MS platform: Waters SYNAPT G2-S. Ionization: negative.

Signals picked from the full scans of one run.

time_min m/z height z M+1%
9.74 191.994 3.9e2 - -
9.74 166.996 3.5e2 - -
9.74 151.001 3.2e2 - -
9.74 270.889 2.9e2 - -
9.80 135.894 2.3e3 - -
9.80 132.900 8.8e2 - -
9.80 137.892 7.4e2 - -
9.80 179.055 6.9e2 - -
9.80 375.191 6.2e2 - -
9.86 306.821 5.6e2 - -
9.86 449.307 4.9e2 - -
9.86 280.987 4.6e2 - -
9.86 710.739 3.4e2 - -
9.86 442.803 3.0e2 - -
9.86 101.924 3.0e2 - -
9.86 642.755 2.9e2 - -
9.86 201.113 2.9e2 - -
9.86 243.061 2.4e2 - -
9.86 153.030 2.3e2 - -
9.94 443.290 4.4e3 1 33
9.94 238.835 1.2e3 - -
9.94 244.974 1.0e3 - -
9.94 342.870 9.0e2 - -
9.94 222.840 6.4e2 - -
9.94 374.902 5.9e2 - -
9.94 510.788 4.9e2 - -
9.94 104.954 4.8e2 - -
9.94 814.764 3.5e2 - -
9.94 292.984 3.4e2 - -
9.94 578.774 3.1e2 - -
9.94 804.733 3.0e2 - -
9.94 224.998 2.3e2 - -
9.94 198.864 2.1e2 - -
9.99 655.411 4.7e3 1 45
9.99 144.923 2.7e3 - -
9.99 180.973 2.5e3 - -
9.99 395.185 1.9e3 - -
9.99 200.858 1.6e3 1 20
9.99 264.933 1.5e3 - -
9.99 238.930 1.3e3 - -
